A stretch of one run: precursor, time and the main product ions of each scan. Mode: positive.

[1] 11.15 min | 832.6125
mass_to_charge = { 832.6067, 830.6940, 830.5501, 829.6978, 776.5973, 774.6198, 774.5775, 760.5671, 653.5509, 651.5775, 650.5793, 645.6160, 627.5355, 387.2891, 369.1458, 361.2741, 356.3005, 269.2337, 187.0785, 185.0753, 184.0708 };
rel = { 5, 8, 13, 5, 3, 4, 4, 3, 4, 3, 5, 4, 3, 4, 4, 7, 4, 5, 4, 12, 100 };

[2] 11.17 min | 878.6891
mass_to_charge = { 878.6968, 876.6833, 817.6016, 816.6036, 811.5711, 810.5939, 720.5953, 602.2657, 531.2135, 305.9797, 283.0128, 184.0730, 119.0922 };
rel = { 11, 10, 6, 4, 5, 5, 4, 6, 5, 8, 5, 100, 9 };

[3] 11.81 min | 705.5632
mass_to_charge = { 705.5627, 703.5476, 658.4502, 603.4631, 572.5142, 566.5598, 563.5385, 562.5134, 561.5321, 422.3078, 409.3327, 397.3534, 397.3076, 365.2607, 364.2617, 341.2995, 340.2884, 339.2871, 338.2734, 337.2733, 321.2645, 321.2363, 311.2687, 280.2649, 279.2682, 267.2613, 266.2476, 265.2505, 221.1264, 209.1915, 189.1719, 184.0734, 155.1823, 122.0923, 121.0970, 79.0538 };
rel = { 18, 29, 5, 5, 5, 5, 9, 7, 14, 7, 5, 5, 5, 8, 25, 11, 54, 100, 5, 8, 5, 7, 6, 6, 8, 5, 5, 7, 5, 5, 5, 75, 5, 6, 8, 6 };

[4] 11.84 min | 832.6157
mass_to_charge = { 830.5514, 829.6859, 828.6838, 825.1513, 774.6058, 774.5665, 768.5926, 736.5471, 693.6247, 652.6205, 631.5691, 473.3595, 472.3495, 443.2509, 415.2018, 403.2487, 389.3047, 388.2940, 363.2864, 361.2733, 355.0768, 353.1296, 349.2581, 338.2659, 330.2700, 292.2137, 269.2325, 233.1847, 231.1568, 203.1787, 184.0727, 146.9833, 140.0834, 138.0310, 104.1074, 101.0553 };
rel = { 5, 6, 7, 4, 4, 6, 8, 4, 5, 4, 4, 7, 7, 7, 6, 6, 5, 4, 5, 14, 5, 4, 4, 4, 4, 4, 7, 5, 6, 5, 100, 11, 5, 5, 7, 5 };

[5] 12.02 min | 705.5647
mass_to_charge = { 705.5563, 703.5585, 646.3744, 615.5133, 573.3217, 566.5436, 564.5254, 563.5374, 561.5116, 447.3059, 438.3042, 364.2831, 364.2534, 341.2894, 340.2917, 339.2883, 338.2792, 337.2644, 323.2739, 323.2404, 321.2360, 313.2709, 306.2893, 292.2907, 282.2832, 279.2654, 266.3059, 266.2733, 259.1312, 203.1787, 184.0714, 181.1599, 155.0011, 140.1588, 123.1140, 97.0629 };
rel = { 17, 24, 7, 5, 4, 4, 4, 4, 8, 6, 8, 7, 10, 6, 16, 82, 7, 6, 4, 6, 6, 9, 5, 6, 4, 5, 5, 5, 4, 4, 100, 4, 5, 5, 4, 5 };

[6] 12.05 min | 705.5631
mass_to_charge = { 705.5613, 703.5551, 702.5591, 702.4383, 646.3647, 603.4056, 589.4763, 476.3480, 449.3305, 438.2940, 395.1735, 365.2776, 364.2629, 352.1208, 341.2918, 340.2938, 339.2865, 338.2690, 313.2806, 311.2480, 279.2726, 266.2857, 265.2393, 262.2634, 261.2607, 186.0826, 185.0749, 184.1189, 184.0709, 181.1666, 167.0869, 135.1123, 124.9966, 97.1002, 97.0633, 95.0823 };
rel = { 19, 36, 5, 7, 4, 4, 4, 4, 5, 7, 4, 6, 13, 5, 7, 14, 74, 6, 4, 5, 8, 6, 4, 3, 7, 7, 11, 5, 100, 6, 5, 8, 4, 5, 6, 7 };

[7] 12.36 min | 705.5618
mass_to_charge = { 705.5682, 703.5453, 646.5425, 617.5093, 608.3981, 605.3306, 598.3713, 563.5667, 536.4024, 445.2210, 415.4427, 409.3315, 388.2204, 384.3093, 378.1990, 366.2689, 365.2642, 364.2649, 341.2964, 340.2914, 339.2855, 338.2672, 296.1103, 294.2116, 280.2690, 266.2885, 219.2064, 209.1121, 185.0749, 184.0716, 139.0738, 138.0990, 135.1177, 125.0880, 111.0824, 110.1016 };
rel = { 38, 35, 8, 6, 8, 9, 6, 7, 6, 6, 6, 6, 8, 6, 6, 6, 10, 7, 14, 34, 100, 6, 6, 6, 12, 12, 10, 6, 24, 86, 7, 7, 10, 8, 9, 11 };

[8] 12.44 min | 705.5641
mass_to_charge = { 705.5566, 703.5469, 701.5731, 646.5316, 563.5272, 562.5194, 467.8044, 449.3281, 438.3515, 423.2323, 366.2639, 364.2585, 355.1082, 341.2914, 340.2939, 339.2886, 338.2751, 337.2719, 324.2675, 313.2759, 280.1373, 279.2623, 266.2619, 265.2507, 261.2579, 205.1884, 192.1821, 189.1518, 186.0765, 185.0791, 184.0731, 177.1628, 155.0092, 125.0055, 111.1142, 110.1051 };
rel = { 43, 20, 6, 5, 12, 9, 5, 5, 6, 5, 5, 15, 5, 7, 32, 83, 15, 10, 6, 9, 6, 6, 7, 14, 5, 5, 6, 5, 4, 6, 100, 6, 7, 5, 4, 6 };

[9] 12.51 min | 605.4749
mass_to_charge = { 605.4718, 603.5335, 602.5220, 602.4513, 561.4673, 544.5052, 495.4329, 406.2997, 377.2685, 376.2947, 350.2363, 327.2548, 323.2669, 300.2260, 293.2173, 278.2662, 277.1725, 265.1048, 183.1081, 95.0852 };
rel = { 100, 8, 6, 8, 5, 6, 6, 5, 9, 5, 6, 6, 5, 7, 7, 6, 8, 5, 10, 9 };

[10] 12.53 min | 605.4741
mass_to_charge = { 605.4713, 603.5071, 545.5488, 518.4177, 517.4217, 497.4467, 496.4464, 495.4331, 476.3632, 461.5512, 460.3091, 430.3788, 411.3573, 384.3315, 383.3129, 357.1577, 356.2882, 355.2786, 349.2334, 321.1898, 310.3122, 295.1517, 284.2979, 267.2646, 264.2707, 245.0827, 184.1752, 183.1792, 181.0830, 181.0411, 179.1047, 167.1039, 155.0355, 149.0920, 132.0957, 107.0840 };
rel = { 100, 9, 7, 9, 13, 13, 18, 12, 6, 7, 7, 7, 6, 7, 27, 9, 8, 7, 6, 6, 6, 7, 6, 6, 8, 6, 7, 21, 9, 6, 7, 6, 6, 9, 6, 8 };

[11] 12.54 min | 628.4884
mass_to_charge = { 626.3948, 625.3854, 569.7951, 562.5121, 561.5038, 560.5015, 556.2994, 547.2710, 410.3434, 409.3282, 382.2966, 369.2211, 264.2612, 227.1278, 171.0999, 143.1239, 111.0767 };
rel = { 7, 5, 6, 8, 53, 100, 6, 5, 6, 5, 5, 6, 5, 6, 5, 8, 6 };

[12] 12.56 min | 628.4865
mass_to_charge = { 564.4784, 562.5254, 561.5057, 560.9783, 560.5660, 560.4989, 521.4473, 438.3521, 410.3357, 409.3388, 405.4231, 403.2708, 386.1741, 381.3041, 353.1994, 327.2441, 311.3074, 306.2075, 267.1134, 265.2719, 264.2682, 253.1379, 250.2544, 249.1061, 219.0951, 205.1191, 169.0768, 124.0844, 82.0713 };
rel = { 9, 13, 63, 6, 7, 100, 8, 8, 7, 13, 7, 6, 8, 7, 7, 12, 6, 8, 7, 6, 8, 8, 9, 6, 7, 6, 7, 7, 9 };

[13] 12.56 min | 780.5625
mass_to_charge = { 778.5796, 777.5422, 725.4937, 722.4886, 721.4707, 641.5823, 640.5694, 639.5501, 637.5524, 598.4897, 597.4920, 575.5110, 564.3752, 420.3282, 418.3035, 389.3062, 388.2882, 387.2957, 364.2868, 361.2704, 339.2759, 333.3222, 307.3143, 233.1981, 204.1796, 203.1823, 186.0804, 185.0712, 184.0709, 175.1067, 161.1300, 146.9789, 133.0988, 120.9616, 95.0820, 83.0839 };
rel = { 11, 10, 7, 8, 9, 8, 8, 12, 12, 10, 16, 13, 9, 14, 7, 13, 12, 11, 12, 30, 7, 7, 7, 7, 10, 10, 12, 9, 100, 7, 7, 12, 7, 8, 11, 7 };

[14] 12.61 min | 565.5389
mass_to_charge = { 565.5366, 563.3920, 562.5530, 562.5096, 562.4067, 561.5034, 529.5125, 504.3079, 494.2683, 462.4021, 459.4458, 425.2890, 421.3181, 369.1806, 310.3073, 299.1532, 282.2780, 281.2960, 280.2607, 271.0052, 266.2706, 265.2667, 265.1872, 265.0628, 264.2668, 264.2251, 263.2545, 262.2478, 252.2644, 237.1556, 209.1538, 204.0965, 166.0923, 141.0925, 124.1215, 95.0836 };
rel = { 5, 5, 4, 10, 4, 4, 6, 4, 5, 4, 6, 4, 7, 4, 8, 4, 9, 5, 15, 4, 4, 15, 6, 5, 100, 4, 25, 51, 25, 7, 4, 4, 5, 6, 6, 5 };

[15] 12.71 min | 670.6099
mass_to_charge = { 670.6077, 625.5485, 578.5435, 362.1234, 347.2917, 339.2344, 311.2446, 309.1743, 253.1375, 197.0853, 165.0879, 144.1111, 123.0356, 111.0398 };
rel = { 100, 4, 4, 4, 4, 4, 6, 4, 4, 8, 4, 4, 5, 5 };

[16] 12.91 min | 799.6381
mass_to_charge = { 797.6253, 796.6136, 757.5233, 738.5472, 737.5392, 459.2399, 185.0759, 184.0713, 146.9779 };
rel = { 7, 13, 4, 6, 9, 3, 10, 100, 4 };

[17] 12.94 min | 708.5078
mass_to_charge = { 705.5617, 704.5493, 687.4668, 666.4630, 665.6376, 665.4603, 664.4521, 663.4474, 639.4819, 625.4065, 609.3848, 608.3926, 607.3912, 564.5307, 563.5483, 552.3258, 551.7722, 551.3305, 548.4627, 497.2805, 496.2657, 495.2666, 433.2554, 419.2068, 369.1878, 354.1532, 295.1864, 295.1475, 268.2622, 267.1171, 185.0679, 184.0735, 177.0904, 137.0558 };
rel = { 5, 12, 5, 5, 7, 8, 50, 85, 5, 7, 8, 38, 100, 6, 4, 34, 5, 73, 4, 6, 31, 45, 6, 6, 5, 5, 5, 6, 6, 6, 6, 45, 8, 5 };

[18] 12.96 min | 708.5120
mass_to_charge = { 687.4317, 665.4647, 664.4559, 663.4542, 609.4024, 608.3919, 607.3900, 564.5424, 553.3416, 552.3323, 551.3303, 497.2701, 496.2702, 495.2646, 440.2180, 184.0719 };
rel = { 4, 10, 48, 74, 10, 36, 100, 3, 6, 35, 97, 6, 17, 67, 4, 11 };

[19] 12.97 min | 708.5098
mass_to_charge = { 708.5031, 665.4594, 664.4542, 663.4513, 609.3898, 608.3945, 607.3909, 553.3347, 552.3303, 551.3280, 496.2685, 495.2657, 439.1966, 184.0723 };
rel = { 5, 9, 34, 82, 9, 32, 100, 8, 34, 82, 12, 54, 7, 5 };

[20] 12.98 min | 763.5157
mass_to_charge = { 760.5359, 717.4711, 709.5161, 707.5024, 663.4487, 186.0771, 185.0776, 184.0728, 164.0061, 146.9780, 120.9639, 102.1301, 102.0743, 101.1106, 101.0688, 100.1085, 100.0853, 98.0696, 97.0987 };
rel = { 4, 4, 14, 5, 7, 5, 8, 86, 7, 6, 5, 5, 5, 4, 100, 3, 4, 4, 4 };

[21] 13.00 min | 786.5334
mass_to_charge = { 784.5707, 607.3934, 185.0767, 184.0723, 125.0816, 124.0859, 123.0879, 122.0943 };
rel = { 4, 5, 7, 100, 11, 33, 4, 8 };

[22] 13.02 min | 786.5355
mass_to_charge = { 784.5868, 185.0749, 184.0724, 125.0839, 124.0854, 123.0935, 122.0950 };
rel = { 4, 5, 100, 13, 57, 6, 6 };

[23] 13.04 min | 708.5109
mass_to_charge = { 665.4630, 664.4581, 663.4524, 609.3958, 608.3942, 607.3896, 553.3306, 552.3296, 551.3268, 496.2695, 495.2653, 439.2004 };
rel = { 10, 37, 83, 9, 34, 100, 7, 28, 84, 13, 46, 6 };

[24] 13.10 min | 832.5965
mass_to_charge = { 832.5883, 830.6022, 829.5443, 828.6572, 785.5621, 777.5909, 776.5891, 775.5917, 775.5186, 774.5783, 774.5240, 773.5041, 768.5790, 747.4793, 709.5106, 652.5787, 649.5345, 645.4792, 629.5377, 617.5551, 546.3909, 362.2958, 361.2683, 337.2616, 247.2249, 186.0760, 185.0758, 184.0723, 173.0789, 171.1201, 166.1030, 164.0098, 149.0799, 146.9817, 128.1121, 127.1140 };
rel = { 16, 6, 6, 5, 4, 4, 8, 6, 4, 4, 6, 9, 10, 5, 5, 6, 7, 4, 5, 5, 5, 5, 11, 4, 4, 4, 12, 100, 5, 4, 6, 9, 4, 14, 4, 4 };

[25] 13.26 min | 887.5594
mass_to_charge = { 885.5494, 885.4637, 883.7280, 746.5956, 742.5607, 631.5519, 630.5567, 629.5502, 628.5388, 627.5322, 626.5875, 626.5246, 625.5207, 606.5390, 605.5463, 604.5351, 603.5414, 530.5303, 342.3097, 341.3100, 339.2885, 327.0676, 301.0294, 284.0182, 283.0168, 269.2261, 265.2474, 208.0032, 203.1774, 191.1772, 185.0785, 184.0710, 167.1366, 155.0079, 121.0978, 83.0867 };
rel = { 39, 5, 6, 5, 5, 11, 24, 42, 49, 100, 5, 10, 7, 9, 10, 8, 8, 6, 15, 43, 10, 5, 5, 16, 79, 7, 6, 6, 9, 8, 10, 82, 6, 6, 6, 6 };

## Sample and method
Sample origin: Homo sapiens
Instrument: maXis
Study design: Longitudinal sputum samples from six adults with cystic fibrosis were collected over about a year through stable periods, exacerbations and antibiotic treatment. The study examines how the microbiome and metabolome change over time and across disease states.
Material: sputum
Clinical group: cystic fibrosis
Method: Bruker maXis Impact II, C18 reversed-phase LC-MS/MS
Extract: ethyl acetate and methanol
Dataset: Longitudinal CF Sputum Samples
